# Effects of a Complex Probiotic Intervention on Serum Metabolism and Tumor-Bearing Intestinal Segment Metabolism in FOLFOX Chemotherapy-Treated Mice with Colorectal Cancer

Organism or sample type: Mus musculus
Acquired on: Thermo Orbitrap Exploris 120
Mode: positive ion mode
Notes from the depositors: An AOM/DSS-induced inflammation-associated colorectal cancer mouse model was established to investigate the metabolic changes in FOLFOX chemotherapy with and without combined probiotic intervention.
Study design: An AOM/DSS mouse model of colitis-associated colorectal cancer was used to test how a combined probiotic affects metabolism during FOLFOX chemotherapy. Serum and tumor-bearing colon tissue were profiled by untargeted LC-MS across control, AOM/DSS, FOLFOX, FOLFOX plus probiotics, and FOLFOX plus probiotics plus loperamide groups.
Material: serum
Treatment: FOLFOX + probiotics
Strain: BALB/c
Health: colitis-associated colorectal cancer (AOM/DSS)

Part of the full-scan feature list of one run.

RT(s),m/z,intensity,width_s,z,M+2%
136,282.049,2.9e6,4,1,7
136,266.075,2.4e6,4,1,-
136,865.664,1.1e6,3,1,16
136,203.110,9.1e5,3,-,-
136,509.160,5.3e5,3,1,-
136,316.194,4.8e5,3,-,-
136,97.040,4.7e5,23,-,-
136,81.045,3.7e5,34,-,-
136,102.066,3.3e5,17,-,-
136,432.332,2.2e5,3,-,-
136,267.059,2.1e5,4,-,-
136,525.134,1.5e5,3,-,-
136,357.152,1.5e5,5,-,-
136,552.330,1.4e5,4,-,-
136,172.097,1.3e5,4,-,-
136,542.338,1.3e5,6,3,-
136,571.687,1.2e5,7,3,-
136,199.108,1.1e5,30,-,-
136,602.346,1.1e5,5,-,-
136,586.362,9.2e4,7,-,-
136,200.128,9.0e4,3,-,-
136,134.027,8.0e4,6,-,-
136,206.118,7.4e4,4,-,-
136,367.026,7.0e4,4,-,-
136,355.137,5.5e4,3,-,-
136,351.052,5.0e4,3,-,-
137,402.285,1.3e6,3,-,-
137,144.066,5.8e5,9,-,-
137,474.225,2.2e5,3,-,-
137,152.071,2.2e5,23,-,-
137,428.300,1.4e5,4,-,-
137,128.107,9.7e4,4,-,-
137,283.033,9.6e4,4,-,-
137,245.077,8.2e4,3,-,-
137,346.020,5.4e4,3,-,-
137,361.118,5.1e4,3,-,-
138,332.243,2.3e6,3,1,-
138,400.269,3.5e5,4,-,-
138,266.113,3.5e5,6,-,-
138,624.375,2.9e5,5,1,-
138,328.212,1.0e5,4,-,-
138,131.082,8.4e4,30,-,-
138,826.501,8.3e4,8,2,-
139,190.086,8.3e5,3,-,-
139,119.064,6.0e4,12,-,-
139,586.697,5.7e4,7,-,-
139,207.113,1.9e6,4,1,-
139,359.229,5.0e5,3,-,-
139,285.131,3.9e5,4,-,-
139,258.170,2.6e5,6,-,-
139,87.055,2.3e5,32,-,-
139,301.105,1.2e5,4,-,-
139,602.390,1.2e5,4,1,-
139,236.165,1.2e5,5,-,-
139,295.108,1.1e5,4,-,-
139,118.123,9.4e4,5,-,-
139,622.359,6.7e4,4,-,-
139,848.513,5.7e4,6,-,-
139,601.038,5.6e4,6,-,-
140,258.109,3.2e5,4,-,-
140,600.375,2.5e5,5,1,-
140,845.675,2.4e5,3,1,-
140,478.198,1.7e5,12,1,-
140,398.254,6.8e4,3,-,-
140,111.050,6.4e4,12,-,-
141,70.029,4.8e5,22,-,-
141,169.061,3.7e5,32,-,-
141,87.092,2.9e5,11,-,-
141,250.038,2.9e5,4,-,-
141,308.923,1.5e5,4,-,-
141,404.301,1.3e5,3,-,-
141,574.359,1.2e5,4,-,-
141,216.077,8.4e4,11,-,-
141,141.066,6.9e4,30,-,-
141,241.105,6.8e4,4,-,-
141,576.375,6.7e4,3,-,-
141,598.359,6.4e4,3,-,-
141,314.931,6.3e4,3,-,-
141,155.118,5.4e4,28,-,-
141,615.714,5.0e4,5,3,-
142,160.076,6.5e5,3,-,-
142,129.102,4.0e5,3,-,-
142,177.102,3.2e5,3,-,-
142,292.949,3.0e5,5,-,-
142,276.975,2.0e5,5,-,-
142,254.994,1.5e5,4,-,-
142,572.342,1.1e5,4,-,-
142,108.048,1.1e5,4,-,-
142,234.134,1.0e5,4,-,-
142,164.082,8.6e4,29,-,-
142,186.076,6.6e4,10,-,-
142,156.102,6.1e4,4,-,-
142,133.076,5.4e4,23,-,-
142,174.112,5.3e4,3,-,-
142,130.098,3.9e5,4,-,-
142,817.644,2.1e5,3,-,-
142,85.076,1.8e5,5,-,-
142,176.082,1.8e5,7,-,-
142,688.346,9.7e4,4,-,-
142,139.098,9.0e4,5,-,-
142,138.077,8.9e4,30,-,-
142,412.216,6.7e4,3,-,-
142,570.327,6.0e4,3,-,-
142,270.170,5.5e4,5,-,-
143,263.139,5.7e5,3,-,-
143,260.053,4.9e5,9,1,-
143,316.212,1.7e5,8,-,-
143,414.231,1.6e5,4,-,-
143,128.082,1.6e5,30,-,-
143,546.327,1.3e5,5,-,-
143,112.087,1.0e5,14,-,-
143,412.267,7.5e4,8,-,-
143,142.061,6.7e4,5,-,-
143,537.120,6.7e4,10,-,-
144,280.154,1.2e6,3,-,-
144,290.179,3.5e5,3,-,-
144,204.087,2.2e5,9,-,-
144,158.154,1.5e5,21,-,-
144,222.097,7.6e4,9,-,-
145,173.128,1.1e6,5,1,-
145,244.079,7.4e5,8,1,-
145,176.147,2.4e5,4,-,-
145,789.613,1.4e5,3,-,-
145,259.069,9.3e4,13,-,-
145,139.915,6.9e4,30,-,-
145,154.061,5.6e4,3,-,-
145,111.051,5.5e4,11,-,-
145,188.092,7.3e5,4,1,6
145,210.074,7.0e5,4,-,-
145,175.087,5.7e5,5,1,-
145,192.113,4.4e5,5,-,-
145,172.063,2.5e5,5,-,-
145,226.048,2.0e5,4,-,-
145,245.100,1.1e5,3,-,-
145,191.095,8.4e4,4,-,-
145,500.179,6.4e4,11,-,-
145,223.118,5.9e4,3,-,-
145,203.093,5.2e4,17,-,-
146,374.254,3.2e5,3,-,-
146,709.332,2.8e5,5,-,-
146,326.146,2.1e5,3,-,-
146,184.073,1.9e5,15,-,-
146,146.118,1.8e5,8,-,-
146,388.216,1.8e5,5,-,-
146,100.112,1.5e5,31,-,-
146,229.155,1.4e5,12,-,-
146,364.854,1.4e5,3,-,-
146,495.297,8.9e4,4,-,-
146,224.113,7.8e4,3,-,-
146,198.051,5.1e4,7,-,-
147,288.253,3.2e5,4,-,-
147,263.103,2.5e5,3,-,-
147,238.093,2.1e5,5,-,-
147,151.087,1.7e5,14,-,-
147,285.085,1.5e5,3,-,-
147,276.049,1.1e5,4,-,-
147,73.076,1.1e5,10,-,-
147,160.097,7.5e4,4,-,-
147,260.075,7.1e4,4,-,-
147,187.097,6.1e4,3,-,-
148,361.274,2.6e6,3,1,-
148,621.304,2.1e6,3,1,-
148,603.293,1.2e6,3,-,-
148,638.330,8.7e5,3,-,-
148,643.286,5.2e5,2,-,-
148,659.259,3.7e5,2,-,-
148,386.200,3.6e5,4,1,-
148,263.175,1.6e5,9,-,-
148,477.275,7.6e4,3,-,-
148,408.181,7.4e4,4,-,-
148,155.129,6.3e4,26,-,-
148,538.126,6.0e4,9,-,-
148,186.112,5.6e4,9,-,-
148,281.090,5.2e4,26,-,-
148,162.055,5.1e4,5,-,-
148,304.212,2.8e6,3,1,-
148,204.123,7.6e5,3,-,-
148,83.060,7.4e5,34,1,-
148,90.091,4.9e5,7,-,-
148,341.305,4.3e5,3,-,-
148,226.105,2.2e5,3,-,-
148,170.129,1.4e5,10,-,-
148,82.053,8.9e4,29,-,-
148,412.209,6.2e4,3,-,-
149,144.982,1.5e5,16,-,-
149,326.218,1.1e5,3,-,-
149,372.238,8.7e4,3,-,-
149,148.039,8.4e4,24,-,-
149,168.052,6.4e4,4,-,-
149,183.062,5.6e4,6,-,-
149,107.967,5.3e4,26,-,-
150,187.048,1.2e5,18,-,-
150,104.992,7.0e4,18,-,-
150,280.103,6.3e4,19,-,-
150,120.102,5.4e4,4,-,-
151,166.061,1.3e5,7,-,-
151,513.300,1.1e5,3,-,-
151,132.102,2.8e6,4,1,-
151,300.181,7.6e5,4,1,-
151,282.191,2.0e5,5,-,-
151,182.092,1.7e5,4,-,-
151,98.071,1.3e5,24,-,-
151,388.144,8.8e4,4,-,-
151,103.087,7.9e4,14,-,-
151,225.207,6.9e4,29,-,-
151,226.082,6.6e4,3,-,-
152,563.336,2.8e6,3,-,-
152,643.286,2.4e6,3,-,-
152,659.258,1.8e6,3,-,-
152,361.274,1.3e6,3,-,-
152,191.085,7.7e5,3,-,-
152,110.071,5.8e5,24,-,-
152,122.081,5.0e5,19,-,-
152,237.098,4.0e5,6,-,-
152,89.071,3.9e5,10,-,-
152,645.300,3.0e5,3,-,-
152,303.112,3.0e5,4,-,-
152,163.050,2.6e5,24,-,-
152,70.065,2.1e5,33,-,-
152,136.062,2.1e5,19,-,-
152,315.134,2.0e5,3,-,-
152,473.027,1.6e5,3,-,-
152,315.109,1.4e5,4,-,-
152,286.087,1.3e5,6,-,-
152,139.062,1.1e5,20,-,-
152,457.053,7.8e4,4,-,-
152,142.086,6.6e4,11,-,-
152,254.079,6.3e4,6,-,-
152,193.097,6.0e4,8,-,-
152,115.087,6.0e4,27,-,-
152,112.053,5.5e4,10,-,-
152,124.051,5.5e4,18,-,-
152,252.207,5.2e4,15,-,-
153,601.335,3.0e6,3,-,-
153,360.184,8.0e5,3,-,-
153,129.066,4.7e5,24,-,-
153,244.154,3.9e5,4,1,-
153,341.305,3.4e5,2,-,-
153,256.097,2.6e5,3,-,-
153,113.071,1.6e5,32,-,-
153,382.166,1.5e5,4,-,-
153,241.105,1.5e5,3,-,-
153,130.050,1.4e5,5,-,-
153,127.050,1.2e5,5,-,-
153,141.139,1.0e5,31,-,-
153,168.077,9.4e4,12,-,-
153,105.066,8.5e4,19,-,-
153,181.109,7.2e4,5,-,-
153,106.086,7.0e4,22,-,-
153,166.107,6.5e4,6,-,-
153,141.102,6.0e4,16,-,-
153,175.985,5.2e4,15,-,-
154,238.165,7.8e5,4,1,-
154,231.091,5.9e5,5,1,-
154,127.098,4.5e5,15,-,-
154,74.071,3.1e5,4,-,-
154,165.066,3.0e5,25,-,-
154,99.092,1.1e5,17,-,-
154,198.124,7.0e4,26,-,-
154,246.134,5.5e4,21,-,-
154,117.102,5.5e4,21,-,-
154,220.108,1.0e6,6,1,-
154,579.293,9.5e5,2,-,-
154,194.139,8.0e5,3,-,-
154,89.035,7.4e5,6,-,-
154,561.321,6.4e5,2,1,-
154,597.303,4.8e5,2,-,-
154,192.102,4.6e5,3,-,-
154,114.055,4.4e5,3,-,-
154,107.049,3.7e5,24,-,-
154,172.097,3.2e5,3,-,-
154,112.062,2.7e5,5,-,-
154,158.118,2.3e5,3,-,-
154,218.092,2.1e5,32,-,-
154,619.286,2.1e5,3,-,-
154,274.237,1.8e5,3,-,-
154,205.061,1.7e5,6,-,-
154,337.142,1.3e5,5,-,-
154,167.082,1.2e5,8,-,-
154,402.098,1.0e5,4,-,-
154,156.077,1.0e5,4,-,-
154,284.099,9.6e4,4,-,-
154,590.354,9.2e4,4,-,-
154,227.103,8.0e4,6,-,-
154,121.065,7.9e4,5,-,-
154,159.113,7.2e4,12,-,-
154,146.980,6.8e4,23,-,-
154,211.108,6.3e4,6,-,-
154,200.128,6.1e4,4,-,-
154,580.357,5.9e4,6,-,-
154,234.087,5.5e4,5,-,-
155,369.112,1.0e6,3,1,-
155,103.054,9.3e5,3,-,-
155,322.055,6.8e5,3,-,-
155,307.044,6.5e5,3,-,-
155,149.060,6.1e5,3,-,-
155,175.119,5.6e5,4,-,-
155,264.054,5.5e5,3,1,-
155,304.044,4.7e5,3,-,-
155,131.049,4.4e5,3,-,-
155,534.191,3.7e5,3,-,-
155,245.060,3.6e5,3,-,-
155,260.053,3.6e5,4,-,-
155,210.050,3.4e5,3,-,-
155,203.082,3.2e5,6,-,-
155,518.214,3.1e5,2,-,-
155,244.079,3.0e5,4,-,-
155,391.094,3.0e5,3,1,-
155,375.098,2.5e5,4,-,-
155,302.064,2.2e5,3,1,35
155,306.081,2.0e5,3,-,-
155,248.077,2.0e5,3,-,-
155,291.070,1.7e5,4,-,-
155,118.065,1.6e5,2,-,-
155,286.036,1.6e5,3,-,-
155,359.125,1.4e5,5,-,-
155,288.071,1.3e5,3,-,-
155,126.991,1.3e5,3,-,-
155,318.058,1.2e5,3,-,-
155,226.024,1.1e5,3,-,-
155,289.011,1.1e5,3,-,-
155,147.113,1.1e5,3,-,-
155,190.087,1.1e5,2,-,-
155,91.054,1.1e5,2,-,-
155,305.028,9.7e4,2,-,-
155,233.063,9.0e4,4,-,-
155,446.136,9.0e4,4,-,-
155,280.069,8.8e4,4,-,-
155,267.097,6.9e4,4,-,-
155,429.083,6.7e4,3,-,-
155,304.985,6.6e4,3,-,-
155,409.067,6.2e4,3,-,-
156,148.114,3.9e5,10,-,-
156,202.119,3.8e5,3,-,-
156,282.027,1.9e5,3,-,-
156,171.113,1.3e5,4,-,-
156,387.085,1.1e5,3,-,-
156,267.029,7.9e4,3,-,-
156,270.202,1.8e6,2,-,-
156,546.283,1.6e5,7,-,-
156,549.175,1.2e5,3,-,-
156,226.091,7.6e4,3,-,-
156,284.022,7.4e4,3,-,-
156,570.283,7.4e4,8,-,-
157,243.183,1.3e6,3,-,-
157,335.128,6.9e5,3,-,-
157,537.320,2.8e5,3,-,-
157,160.097,1.9e5,3,-,-
157,146.060,1.8e5,3,-,-
157,170.060,1.8e5,3,-,-
157,358.036,1.6e5,3,-,-
157,408.122,1.1e5,3,-,-
157,113.163,1.0e5,6,-,-
158,205.097,2.9e6,3,1,-
158,140.068,1.0e6,3,-,-
158,342.170,4.7e5,3,-,-
158,198.974,3.7e5,3,-,-
158,100.076,3.3e5,4,-,-
158,207.206,3.0e5,4,-,-
158,345.188,2.5e5,3,-,-
158,319.153,1.6e5,3,-,-
158,232.103,1.1e5,3,-,-
158,147.117,1.1e5,5,-,-
158,255.119,1.1e5,11,-,-
158,229.086,9.5e4,9,-,-
158,174.160,8.0e4,5,-,-
158,155.010,5.2e5,3,-,-
158,242.100,5.1e5,8,1,-
158,167.048,4.2e5,3,-,-
158,458.347,2.5e5,3,-,-
158,233.089,8.2e4,7,-,-
158,611.184,7.8e4,18,-,-
158,615.487,5.7e4,6,-,-
158,527.434,5.6e4,6,-,-
159,230.242,9.2e5,3,1,-
159,222.183,6.0e5,3,-,-
159,209.092,3.4e5,6,-,-
159,1056.296,8.1e4,3,-,-
159,274.116,5.2e4,4,-,-
160,127.143,3.0e6,3,1,-
160,491.305,1.9e6,3,-,-
160,352.244,1.5e6,3,-,-
160,216.054,1.5e6,3,1,-
160,244.221,1.5e6,3,1,-
160,202.107,6.3e5,3,-,-
160,184.097,3.5e5,3,-,-
160,200.077,3.4e5,4,-,-
160,375.143,2.5e5,3,-,-
160,336.108,1.5e5,3,-,-
160,176.092,1.3e5,3,-,-
160,299.091,1.2e5,3,-,-
160,234.027,1.0e5,3,-,-
160,389.159,9.9e4,3,-,-
160,319.197,9.3e4,3,-,-
160,321.112,8.6e4,6,-,-
160,192.065,7.7e4,5,-,-
160,149.125,7.5e4,3,-,-
160,234.064,7.1e4,3,-,-
160,246.182,7.0e4,5,-,-
160,280.055,6.9e4,3,-,-
